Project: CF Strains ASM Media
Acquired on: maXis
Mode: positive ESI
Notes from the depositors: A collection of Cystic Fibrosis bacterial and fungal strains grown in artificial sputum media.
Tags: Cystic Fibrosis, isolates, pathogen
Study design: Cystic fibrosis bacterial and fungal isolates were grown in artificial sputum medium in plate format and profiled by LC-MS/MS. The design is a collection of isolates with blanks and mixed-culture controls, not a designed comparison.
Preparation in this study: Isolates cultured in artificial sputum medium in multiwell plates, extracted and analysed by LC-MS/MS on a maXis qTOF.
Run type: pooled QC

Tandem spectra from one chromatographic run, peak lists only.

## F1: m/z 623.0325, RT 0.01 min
> 50 %	623.033, 540.005
15–50 %	558.014, 477.991, 393.972, 475.995, 415.971
≤ 15 %	413.980, 353.954, 559.012, 457.983, 455.988, 289.940, 373.960, 248.979, 456.981, 335.917, 355.193

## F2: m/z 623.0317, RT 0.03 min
> 50 %	540.004, 623.032
15–50 %	475.992, 558.017, 477.990, 393.975, 455.984, 269.936, 541.007
≤ 15 %	289.939, 125.994, 457.987, 373.969, 191.956, 391.974, 415.972, 254.935, 394.978

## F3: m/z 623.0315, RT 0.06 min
> 50 %	623.032, 540.006, 477.992
15–50 %	475.993, 393.975, 331.952, 455.990, 558.018, 413.974, 351.953, 541.023, 287.943
≤ 15 %	478.988, 332.941, 458.991, 268.986, 333.954, 415.977

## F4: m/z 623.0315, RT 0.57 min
> 50 %	623.032, 540.007
15–50 %	477.987, 558.014, 475.987
≤ 15 %	413.979, 125.998, 455.988, 331.953, 415.980, 541.003, 393.969, 457.971, 353.172, 283.918, 351.969, 227.994, 489.845

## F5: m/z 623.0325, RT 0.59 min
> 50 %	623.032, 540.005
15–50 %	477.989, 558.019, 413.979, 476.002, 455.986, 393.971, 416.977, 457.978, 289.941
≤ 15 %	291.941, 168.002, 353.957, 333.946, 541.013, 372.984, 310.994

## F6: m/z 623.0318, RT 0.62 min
> 50 %	623.032, 540.005
15–50 %	477.993, 558.016, 393.969
≤ 15 %	475.993, 541.014, 415.971, 455.986, 353.957, 349.971, 168.978, 416.952, 334.995, 457.993, 331.955, 222.031, 125.993

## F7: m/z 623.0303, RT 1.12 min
> 50 %	623.028, 540.003
15–50 %	477.988, 331.959, 475.994, 413.981, 373.959, 558.014, 415.973
≤ 15 %	478.989, 351.962, 274.929, 354.943, 394.966, 204.981, 248.915, 291.940, 457.980

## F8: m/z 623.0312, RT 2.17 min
> 50 %	540.009, 623.033
15–50 %	558.017, 393.967, 475.993, 455.991, 477.991, 415.973
≤ 15 %	351.961, 540.080, 287.945, 621.497, 274.932, 494.002, 331.953, 190.809, 413.979, 559.997

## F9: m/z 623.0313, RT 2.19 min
> 50 %	623.030, 540.006
15–50 %	477.988, 558.015, 291.932, 475.994, 393.972, 541.008, 331.954
≤ 15 %	478.980, 455.986, 417.960, 245.935, 415.977, 287.947, 260.106, 476.076, 542.022

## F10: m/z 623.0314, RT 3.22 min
> 50 %	540.005, 623.029, 477.988
15–50 %	541.001, 455.985, 292.956, 120.003, 457.992, 476.988, 204.041, 351.960, 391.974, 558.016
≤ 15 %	227.935, 331.960, 461.884, 252.971, 415.971

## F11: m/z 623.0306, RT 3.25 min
> 50 %	540.008, 623.032
15–50 %	477.993, 331.957, 290.928, 475.993, 558.015, 435.004, 455.981, 541.010, 393.970
≤ 15 %	476.990, 351.955, 354.016, 168.004, 269.932, 358.934, 221.969

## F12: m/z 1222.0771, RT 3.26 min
> 50 %	301.073
≤ 15 %	413.276, 302.074, 906.716, 303.073, 648.110, 301.141, 225.107, 695.944, 949.725, 579.154, 1036.684, 182.851, 840.950, 1095.166, 222.114, 239.110, 208.193

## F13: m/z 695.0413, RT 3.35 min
> 50 %	271.032
15–50 %	597.011, 156.013, 293.014, 578.997, 594.989, 600.023, 636.971
≤ 15 %	115.040, 313.015, 68.027, 271.068, 294.005, 428.989, 427.257, 616.936, 273.027, 446.094

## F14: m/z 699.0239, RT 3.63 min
> 50 %	413.269, 624.992
15–50 %	417.015, 307.001, 415.014, 626.983, 414.266, 285.019, 413.199, 454.319
≤ 15 %	195.981, 286.022, 296.926, 309.018, 373.111, 607.272, 307.999, 409.293

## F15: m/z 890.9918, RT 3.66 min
> 50 %	307.000, 328.980
15–50 %	624.984, 626.988, 646.976, 648.965, 285.020, 309.032, 207.053
≤ 15 %	169.017, 424.922, 255.157, 331.986, 627.994, 438.124, 508.933, 541.913, 606.082

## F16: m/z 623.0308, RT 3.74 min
> 50 %	623.030, 540.005
15–50 %	558.018, 477.990, 475.998, 393.971, 289.943, 351.957, 352.950, 541.030, 288.932, 270.943, 290.005
≤ 15 %	311.948, 357.290, 125.990, 287.946, 415.971

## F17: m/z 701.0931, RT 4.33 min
> 50 %	355.045
15–50 %	333.061, 356.047
≤ 15 %	334.062, 311.076

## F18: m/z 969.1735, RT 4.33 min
> 50 %	659.099, 660.100, 333.059
15–50 %	355.044, 311.080, 513.071, 313.077, 661.098
≤ 15 %	514.098, 309.165, 335.047, 681.061, 661.237, 842.132, 405.045, 759.167, 665.574, 658.255

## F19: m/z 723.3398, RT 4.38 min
> 50 %	333.063
15–50 %	334.067, 335.065, 333.135, 377.915, 459.098
≤ 15 %	581.065, 349.025, 447.090, 424.873, 445.884, 361.035, 168.970, 414.275, 406.988, 355.036, 386.034, 336.066

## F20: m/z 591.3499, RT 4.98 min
> 50 %	278.190
15–50 %	233.134, 279.193
≤ 15 %	91.054, 105.070, 191.085, 234.137

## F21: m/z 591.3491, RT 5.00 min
> 50 %	278.191
15–50 %	233.132, 279.194
≤ 15 %	117.072, 105.069, 91.058, 234.137

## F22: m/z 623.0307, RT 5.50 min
> 50 %	322.105
15–50 %	540.005, 623.030, 323.108, 413.977, 475.992, 558.025
≤ 15 %	393.972, 477.990, 415.967, 541.008, 455.985, 478.974, 269.940, 477.007, 229.983, 395.963, 290.930

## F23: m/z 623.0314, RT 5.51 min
> 50 %	322.104, 623.033
15–50 %	540.005, 477.992, 475.993, 323.107, 621.413
≤ 15 %	558.023, 455.983, 289.944, 393.972, 290.925, 414.965, 331.957, 476.999, 324.124, 413.970, 373.961

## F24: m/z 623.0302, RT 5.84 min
> 50 %	623.029, 540.005
15–50 %	475.992, 331.955, 413.971, 455.986, 477.990, 248.984, 558.017, 353.954, 125.996, 254.941, 393.971, 276.188
≤ 15 %	413.999, 204.973, 600.024, 120.081

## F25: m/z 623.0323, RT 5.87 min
> 50 %	623.033, 540.008, 558.012
15–50 %	393.975, 351.960, 415.980, 477.983, 455.977, 413.977, 394.967, 167.022, 309.952, 448.410, 516.007, 368.273, 535.781, 351.013, 458.996

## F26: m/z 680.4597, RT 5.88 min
> 50 %	680.463
15–50 %	337.127, 577.042, 244.099, 575.968, 233.165, 555.027, 147.119, 184.057, 536.062, 180.899, 314.917, 357.820, 623.093, 570.803, 600.579, 301.137, 423.211

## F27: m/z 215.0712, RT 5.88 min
> 50 %	184.110
15–50 %	156.081, 173.179, 185.122, 188.212, 120.083, 212.112, 213.107, 136.077, 97.996

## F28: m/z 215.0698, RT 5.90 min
> 50 %	212.106, 184.112
15–50 %	213.115, 185.117
≤ 15 %	157.909, 176.119, 61.079, 103.012, 185.076, 152.062, 131.972, 213.066, 184.184, 199.094, 121.026, 186.124, 51.065, 198.035

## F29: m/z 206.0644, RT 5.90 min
> 50 %	184.113
15–50 %	198.071, 112.987, 156.086, 169.081, 184.141, 151.120, 149.081, 185.127, 150.197

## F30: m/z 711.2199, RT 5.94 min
> 50 %	416.103, 398.090, 336.120
15–50 %	417.102, 399.095, 337.123
≤ 15 %	711.221, 398.139, 338.130, 388.063, 216.793, 370.070, 314.137, 328.929, 396.976, 288.195, 138.055, 430.113

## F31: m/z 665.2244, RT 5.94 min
> 50 %	352.093
15–50 %	337.124, 336.122, 270.250
≤ 15 %	353.097, 354.094, 342.124, 387.191, 570.019, 172.148, 133.063, 133.934, 281.352, 355.088, 408.075, 286.106, 336.194, 448.011

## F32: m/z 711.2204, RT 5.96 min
> 50 %	416.100, 398.092
15–50 %	336.118, 417.106
≤ 15 %	337.123, 399.091, 399.158, 346.093, 388.070, 418.106, 275.171, 338.123, 333.106, 439.120, 342.113, 401.086, 337.177, 397.214

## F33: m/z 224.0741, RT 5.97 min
> 50 %	179.062, 212.103, 184.114, 207.051
15–50 %	119.003, 131.003, 98.997, 131.062, 147.093, 204.100, 91.054, 97.996, 113.961, 185.113, 184.198, 196.108, 112.994, 72.939

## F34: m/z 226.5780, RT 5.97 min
> 50 %	179.060
15–50 %	212.106, 113.965, 184.113, 131.972, 63.928, 207.048, 131.001, 85.978, 97.988, 119.053, 142.071, 180.064, 197.073, 207.069, 150.900, 208.058
≤ 15 %	163.008

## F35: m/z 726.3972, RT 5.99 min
> 50 %	336.118
15–50 %	337.122, 336.176
≤ 15 %	337.171, 338.127, 449.021, 164.086, 337.040, 374.080, 224.008, 235.066, 353.128, 688.993, 474.854, 268.091, 435.179, 494.870, 322.079

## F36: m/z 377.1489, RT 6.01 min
> 50 %	336.119
15–50 %	337.124, 268.089
≤ 15 %	286.110, 195.823, 354.130, 186.126, 200.020, 228.124, 313.212, 276.082, 212.104, 132.004, 304.083, 324.775, 308.097, 316.086, 83.896

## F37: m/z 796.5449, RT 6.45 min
> 50 %	796.540
15–50 %	359.001, 145.010, 288.137, 369.086, 135.105, 222.885, 463.136, 125.032, 142.947, 501.235, 585.029
≤ 15 %	290.799, 375.153, 604.546, 625.885, 655.576, 343.965

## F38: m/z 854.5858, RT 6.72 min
> 50 %	854.593
15–50 %	389.844, 756.038, 313.194, 136.010, 767.163, 119.096, 541.803, 787.329, 500.804, 753.907, 135.024, 687.616, 793.096, 285.025, 700.588, 145.039, 346.988

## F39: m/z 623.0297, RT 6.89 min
> 50 %	540.004, 623.034
15–50 %	477.992, 558.016, 393.969, 455.985, 475.988, 560.032, 559.023, 415.969, 331.959, 351.961, 291.943, 452.403
≤ 15 %	478.987, 621.359, 207.979, 352.949

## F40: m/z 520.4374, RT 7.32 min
> 50 %	242.284
15–50 %	301.141, 242.723, 243.288, 242.249
≤ 15 %	149.028, 480.176, 155.015, 355.193, 182.905, 279.159, 212.982, 129.099, 426.408, 406.968, 186.094, 298.079, 435.063

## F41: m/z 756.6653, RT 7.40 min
> 50 %	184.072
15–50 %	479.357, 467.226, 111.121
≤ 15 %	738.951, 512.198, 411.105, 490.137, 186.075, 471.084, 662.010, 669.910, 229.092, 612.609, 625.368, 663.693, 534.724, 419.250

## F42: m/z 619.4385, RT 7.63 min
> 50 %	540.005, 541.003, 476.006, 477.996
15–50 %	558.014, 619.439, 455.979, 353.952, 465.896, 415.967, 409.048, 245.942, 184.973, 226.979, 617.514, 210.148, 250.033, 147.021

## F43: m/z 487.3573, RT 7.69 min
> 50 %	487.358
≤ 15 %	124.977, 184.074, 362.082, 363.009, 395.192, 355.650, 249.144, 220.033, 371.221, 473.274, 465.372, 242.936, 319.253, 316.818, 279.940

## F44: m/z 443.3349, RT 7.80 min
> 50 %	443.333
≤ 15 %	103.095, 95.069, 228.100, 131.001, 205.056, 129.018, 305.204, 149.140, 170.055, 114.104, 259.132, 210.070, 137.093, 283.259, 376.687, 297.156, 336.169

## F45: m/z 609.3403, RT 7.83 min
> 50 %	609.340
15–50 %	184.075
≤ 15 %	117.094, 426.403, 104.111, 177.131, 185.078, 132.990, 589.480, 577.510, 280.892, 425.439, 118.074, 165.091, 538.001, 587.262, 256.012, 260.914

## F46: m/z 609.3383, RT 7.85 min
> 50 %	609.339
15–50 %	104.106, 184.071, 133.091
≤ 15 %	307.295, 425.391, 98.981, 264.268, 259.100, 155.003, 164.935, 191.174, 116.061, 296.180, 105.113, 291.260, 578.590, 234.049

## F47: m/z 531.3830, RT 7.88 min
> 50 %	531.385
≤ 15 %	118.094, 416.353, 215.055, 201.149, 177.134, 487.249, 95.090, 463.046, 261.940, 164.930, 363.168, 471.214, 413.276, 459.320, 240.091, 163.082, 307.228

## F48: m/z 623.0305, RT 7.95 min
> 50 %	623.036, 540.003, 477.992, 558.014
15–50 %	115.085, 475.987, 415.989, 106.050, 264.197, 615.569, 287.950, 173.027, 621.274, 518.530, 244.180, 264.268, 619.393, 541.995

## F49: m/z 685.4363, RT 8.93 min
> 50 %	685.434
15–50 %	496.274
≤ 15 %	552.315, 664.227, 519.436, 99.044, 115.076, 124.074, 401.210, 184.070, 204.089, 321.980, 528.326, 559.336, 87.047, 609.389, 569.399, 366.335

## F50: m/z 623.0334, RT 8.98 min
> 50 %	540.007, 623.037, 264.266
15–50 %	331.948, 558.011, 477.998, 252.266, 282.289, 540.051, 263.264, 475.985, 541.007, 259.091, 329.979, 612.633, 149.142, 174.081, 439.423

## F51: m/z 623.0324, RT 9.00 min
> 50 %	623.033, 540.009
15–50 %	558.014, 264.265, 393.966, 282.274, 475.988, 413.982, 541.006, 117.087, 116.072, 247.927, 273.939, 479.996, 310.998, 476.059, 154.983, 455.995

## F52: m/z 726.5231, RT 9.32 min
> 50 %	685.435, 686.437
15–50 %	184.072
≤ 15 %	117.091, 607.394, 664.461, 283.912, 687.443, 204.098, 244.174, 589.503, 215.145, 186.124, 211.094, 273.190, 609.408, 663.470, 313.184

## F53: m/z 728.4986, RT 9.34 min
> 50 %	685.435, 184.074
15–50 %	686.439
≤ 15 %	589.519, 186.123, 175.129, 591.544, 685.522, 176.140, 726.513, 86.098, 725.554, 215.147, 81.029, 106.980, 726.017, 244.162, 687.436

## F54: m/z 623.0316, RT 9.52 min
> 50 %	540.005, 264.270, 623.030
15–50 %	282.279, 265.269, 184.072, 415.962, 340.406, 477.987, 125.994, 621.418, 353.950, 90.044
≤ 15 %	462.136, 393.968, 234.996, 252.268, 284.689

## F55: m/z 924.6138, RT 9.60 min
> 50 %	260.165, 922.007
15–50 %	923.005, 261.166
≤ 15 %	258.150, 162.078, 589.521, 591.536, 592.535, 922.129, 922.615, 249.807, 264.106, 117.089, 206.059, 867.406, 706.482, 811.535

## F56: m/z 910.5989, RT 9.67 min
> 50 %	577.516, 162.075
15–50 %	578.519, 740.511, 576.500, 164.008, 908.585, 313.269, 575.510, 516.815, 853.680, 339.292, 698.469, 163.077, 311.259, 197.082, 245.129, 140.045

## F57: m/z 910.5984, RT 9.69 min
> 50 %	577.516, 162.075
15–50 %	578.525, 576.499, 575.500, 910.591, 283.016, 305.980, 284.039
≤ 15 %	313.270, 907.704, 187.063, 369.239, 245.098, 249.129, 246.147, 339.289, 242.277

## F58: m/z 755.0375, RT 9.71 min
> 50 %	184.075, 117.091
15–50 %	186.126, 245.175, 244.161, 331.228, 215.150, 119.096, 262.706, 309.186, 291.208, 293.174, 373.311, 229.140, 750.598, 751.499, 717.462, 229.089

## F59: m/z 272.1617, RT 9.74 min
> 50 %	175.063
15–50 %	146.060, 188.067, 176.067, 186.054
≤ 15 %	177.110, 128.053, 228.096, 148.083, 198.091, 187.060, 132.040, 212.115, 230.134, 152.084, 184.076, 172.080, 200.069

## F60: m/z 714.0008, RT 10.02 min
> 50 %	577.519
15–50 %	87.045, 203.127
≤ 15 %	261.173, 175.135, 575.508, 576.514, 233.175, 117.089, 164.009, 184.075, 313.274, 578.525, 88.052, 200.129, 574.524, 215.143, 229.146

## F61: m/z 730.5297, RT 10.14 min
> 50 %	184.073
15–50 %	589.527, 685.431
≤ 15 %	117.089, 591.536, 686.440, 727.981, 282.273, 166.124, 325.277, 727.477, 590.531, 589.594, 281.289, 728.521, 728.966, 151.146, 164.007

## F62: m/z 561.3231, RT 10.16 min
> 50 %	561.324, 559.381
15–50 %	282.279, 310.307, 559.519, 299.312, 212.236
≤ 15 %	287.119, 540.655, 194.204, 308.292, 253.088, 515.330, 540.891, 558.371, 242.856, 353.165, 357.136

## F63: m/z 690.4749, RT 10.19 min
> 50 %	551.499, 549.487, 552.502
15–50 %	550.490, 687.440, 454.291, 591.562, 206.136, 592.589, 549.532, 273.209, 145.087, 649.998, 157.119, 236.168, 577.509, 686.518, 177.116

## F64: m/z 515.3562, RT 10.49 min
> 50 %	515.357
15–50 %	512.497, 264.272
≤ 15 %	124.094, 139.036, 283.259, 310.233, 513.492, 345.188, 319.059, 335.299, 469.344, 210.858, 458.371, 258.146, 403.292, 216.203, 477.406

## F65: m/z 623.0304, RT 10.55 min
> 50 %	623.031, 620.367
15–50 %	604.596, 264.266, 282.280, 620.494, 477.986, 619.370, 619.420, 605.601, 539.997, 93.070, 290.199, 603.623, 283.302, 402.792, 497.446
≤ 15 %	230.206

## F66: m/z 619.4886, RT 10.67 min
> 50 %	264.268, 539.997
15–50 %	619.490, 363.251, 449.358, 265.277, 334.196, 252.269, 617.459, 221.945, 457.353, 616.573, 291.936, 479.065, 311.007, 558.026, 604.610, 111.079

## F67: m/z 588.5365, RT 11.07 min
> 50 %	588.540
15–50 %	264.267, 130.160, 478.821, 391.380
≤ 15 %	586.527, 378.177, 95.048, 472.867, 383.052, 530.539, 203.042, 526.951, 117.093, 439.347, 226.951, 371.233, 445.259

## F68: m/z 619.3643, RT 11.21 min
> 50 %	619.366, 264.266
15–50 %	540.004, 616.568, 362.299, 617.462, 345.341, 364.256, 80.078, 109.106, 135.123, 252.271, 282.281, 87.045, 175.081, 475.993, 300.285, 351.954

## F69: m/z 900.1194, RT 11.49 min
> 50 %	203.129, 200.119, 87.044
15–50 %	258.165, 359.209, 242.283, 900.127, 117.093, 201.118, 291.220, 302.705, 288.188, 296.193, 338.223, 287.179, 261.168, 778.535, 233.178

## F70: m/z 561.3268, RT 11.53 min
> 50 %	561.328, 559.384, 559.514
15–50 %	310.311
≤ 15 %	109.102, 529.516, 559.606, 176.999, 540.755, 216.924, 95.073, 247.244, 250.059, 213.098, 282.280, 111.119, 296.994, 392.830

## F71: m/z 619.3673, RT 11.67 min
> 50 %	619.364
15–50 %	558.011, 616.579, 264.267, 293.034, 80.950, 574.351, 570.842, 152.077, 458.996, 156.196, 175.142, 262.247, 477.998, 282.978, 313.202, 211.219, 251.967

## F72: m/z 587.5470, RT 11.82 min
> 50 %	587.550
≤ 15 %	179.145, 583.612, 151.095, 245.113, 566.391, 309.277, 177.094, 227.137, 474.304, 584.610, 406.347, 167.102, 361.318, 585.459, 249.104, 253.107, 406.190

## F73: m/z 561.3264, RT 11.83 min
> 50 %	561.321
15–50 %	559.516, 559.378, 327.339, 83.051, 457.288, 310.379, 515.325
≤ 15 %	538.269, 516.314, 544.541, 324.227, 480.977, 518.526, 357.140, 546.398, 362.302, 517.055

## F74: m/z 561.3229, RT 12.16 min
> 50 %	561.325, 559.377, 559.515
15–50 %	515.318, 559.118, 373.230, 543.649, 559.611, 558.502, 537.871, 134.998, 242.283, 385.257
≤ 15 %	232.128, 242.843, 141.051, 284.746, 264.261
